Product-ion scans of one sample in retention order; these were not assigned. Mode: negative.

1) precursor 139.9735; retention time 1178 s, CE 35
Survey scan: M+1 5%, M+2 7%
60.9915:446
70.0759:61
72.9678:184
74.9919:174
78.9571:196
95.9837:1000
113.9412:65
125.9286:67

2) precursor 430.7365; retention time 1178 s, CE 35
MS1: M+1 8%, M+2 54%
52.3663:34
53.0875:37
60.9915:56
78.6020:45
81.3941:43
118.5549:45
236.8592:1000
298.4422:51
312.8440:54

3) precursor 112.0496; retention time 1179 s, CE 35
68.9939:470
75.0061:54
80.0212:47
112.0497:1000

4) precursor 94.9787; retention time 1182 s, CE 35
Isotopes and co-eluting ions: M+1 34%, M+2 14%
76.9682:1000
94.9787:837

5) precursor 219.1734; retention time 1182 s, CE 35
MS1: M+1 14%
60.9914:11
219.1735:1000

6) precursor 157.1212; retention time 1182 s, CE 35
60.9914:43
74.9919:609
75.9927:81
78.9576:21
90.9695:68
113.0586:61
157.1214:1000

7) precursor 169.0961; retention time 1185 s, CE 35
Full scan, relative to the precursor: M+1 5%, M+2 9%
71.0120:101
125.0951:194
135.8635:67
142.1215:84
169.0964:1000

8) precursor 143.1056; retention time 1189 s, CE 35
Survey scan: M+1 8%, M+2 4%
76.9900:38
78.9981:74
93.9443:36
99.0432:56
99.9240:123
111.8537:32
128.9910:34
143.1055:1000

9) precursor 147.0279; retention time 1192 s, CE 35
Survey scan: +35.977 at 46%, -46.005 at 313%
87.0071:444
125.8720:509
147.0275:1000

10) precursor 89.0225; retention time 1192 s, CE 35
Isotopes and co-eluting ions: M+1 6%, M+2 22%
65.9138:20
70.8964:19
71.0123:42
72.9913:34
73.0100:30
89.0225:1000

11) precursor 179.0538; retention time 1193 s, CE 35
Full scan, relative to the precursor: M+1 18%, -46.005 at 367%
69.0930:376
78.9571:835
87.0070:1000
90.9217:612
94.9910:696
108.9324:686
161.0444:741
179.0553:577

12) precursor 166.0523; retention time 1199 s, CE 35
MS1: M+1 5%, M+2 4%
60.9913:8
68.9940:107
79.9554:352
80.9633:34
122.0308:8
122.9656:18
140.9755:11
166.0521:1000

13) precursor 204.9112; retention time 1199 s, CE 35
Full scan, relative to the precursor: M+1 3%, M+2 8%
56.9941:821
59.9836:127
72.9677:72
72.9846:22
93.9462:20
114.9630:175
120.9699:43
130.9366:27
180.8271:22
204.9112:1000

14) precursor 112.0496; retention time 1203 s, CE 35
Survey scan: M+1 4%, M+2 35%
68.9940:382
108.8878:53
112.0497:1000

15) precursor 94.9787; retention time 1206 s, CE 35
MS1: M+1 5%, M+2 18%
76.9681:1000
94.9786:816

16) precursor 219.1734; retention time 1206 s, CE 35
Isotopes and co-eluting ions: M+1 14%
78.9573:5
94.9912:6
219.1734:1000

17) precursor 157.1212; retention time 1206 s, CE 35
51.0727:18
60.9912:40
67.0761:18
74.9920:668
75.9926:94
78.9571:24
90.9694:780
112.0839:24
113.0587:52
148.8732:24
157.1213:1000

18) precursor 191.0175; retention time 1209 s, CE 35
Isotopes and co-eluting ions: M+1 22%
78.9572:512
85.0276:347
87.0069:865
111.0068:1000
152.9819:316
164.9366:377

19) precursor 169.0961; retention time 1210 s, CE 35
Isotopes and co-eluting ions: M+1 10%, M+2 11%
65.0881:36
71.0122:69
125.0952:88
164.8189:39
169.0960:1000

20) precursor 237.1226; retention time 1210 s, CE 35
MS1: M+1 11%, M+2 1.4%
59.9836:16
72.9678:61
78.9575:22
166.0519:149
193.1324:195
237.1225:1000

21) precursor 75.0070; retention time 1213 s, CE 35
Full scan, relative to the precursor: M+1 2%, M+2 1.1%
62.8831:26
63.5437:18
72.9914:47
75.0069:1000

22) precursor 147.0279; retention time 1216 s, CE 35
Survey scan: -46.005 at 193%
67.7704:290
84.7874:339
94.1492:358
111.6206:371
147.0271:1000

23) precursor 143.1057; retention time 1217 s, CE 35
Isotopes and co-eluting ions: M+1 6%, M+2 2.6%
50.0362:28
76.9895:307
78.9981:82
99.0430:45
99.9240:86
131.1099:36
143.1056:1000

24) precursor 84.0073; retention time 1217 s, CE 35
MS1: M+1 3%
55.9669:953
76.9230:1000

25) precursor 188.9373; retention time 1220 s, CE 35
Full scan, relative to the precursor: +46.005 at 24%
56.9941:725
59.9836:111
68.9145:34
102.0540:45
102.9461:38
114.9630:129
144.8961:39
148.9596:231
188.9371:1000

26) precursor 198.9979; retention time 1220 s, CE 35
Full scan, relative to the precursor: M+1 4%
58.9921:210
60.9914:34
68.9940:247
78.9572:48
128.9948:1000
146.9853:138
154.9579:125

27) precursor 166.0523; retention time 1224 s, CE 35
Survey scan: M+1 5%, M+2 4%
60.9914:15
68.9940:100
79.9554:402
80.9633:30
122.9655:46
140.9758:23
166.0521:1000

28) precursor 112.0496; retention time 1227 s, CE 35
52.0463:45
68.9940:468
112.0497:1000

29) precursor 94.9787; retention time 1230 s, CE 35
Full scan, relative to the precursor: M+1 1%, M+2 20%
76.9682:1000
94.9787:865

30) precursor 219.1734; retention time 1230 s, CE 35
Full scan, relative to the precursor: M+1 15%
78.9573:7
219.1735:1000

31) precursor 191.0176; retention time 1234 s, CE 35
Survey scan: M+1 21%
75.9254:155
85.0278:337
87.0072:755
90.9697:181
111.0069:1000
164.9381:451
168.9599:223

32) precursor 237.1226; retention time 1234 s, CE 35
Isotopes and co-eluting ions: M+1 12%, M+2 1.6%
59.0122:21
61.9869:15
78.9574:31
142.0950:18
166.0520:156
193.1326:131
237.1226:1000

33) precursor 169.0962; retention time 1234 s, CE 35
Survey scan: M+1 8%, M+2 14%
69.0081:49
71.0120:96
75.0656:52
94.9910:85
125.0953:134
126.0907:65
142.1218:122
169.0963:1000

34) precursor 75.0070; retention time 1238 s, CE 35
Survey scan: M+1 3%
54.6169:24
64.8057:21
72.9912:42
75.0069:1000

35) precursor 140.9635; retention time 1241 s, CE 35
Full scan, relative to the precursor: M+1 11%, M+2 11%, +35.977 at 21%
56.9943:64
74.9920:1000
75.9930:56
122.9656:25

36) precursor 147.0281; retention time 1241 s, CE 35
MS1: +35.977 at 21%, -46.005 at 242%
90.0192:578
139.0207:593
147.0276:1000

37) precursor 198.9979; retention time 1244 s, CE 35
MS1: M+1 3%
58.9921:192
68.9940:271
78.9571:68
128.9948:1000
129.0381:21
130.9906:25
146.9854:161
154.9578:167
172.9754:44

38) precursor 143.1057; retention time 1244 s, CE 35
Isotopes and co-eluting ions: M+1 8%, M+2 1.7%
76.9896:251
78.9982:78
99.0431:39
99.9238:184
102.9290:33
131.1449:39
133.8580:40
143.1056:1000

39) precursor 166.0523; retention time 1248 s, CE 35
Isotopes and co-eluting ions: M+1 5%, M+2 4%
60.9913:12
68.9939:98
79.9554:368
80.9633:29
122.9655:50
140.9758:28
166.0522:1000

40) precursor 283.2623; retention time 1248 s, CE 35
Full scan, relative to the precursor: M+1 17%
57.9982:24
106.0588:22
166.0524:76
200.9543:34
256.9225:28
283.2619:1000

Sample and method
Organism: Mus musculus
MS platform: Thermo Q Exactive Orbitrap
Genotype: Akita diabetic dam
Health: diabetic pregnancy (hyperglycemic)
Time: embryonic day 18
Material: fetal brain
Treatment: 13C-glucose infusion of dam for 3 hours
Title: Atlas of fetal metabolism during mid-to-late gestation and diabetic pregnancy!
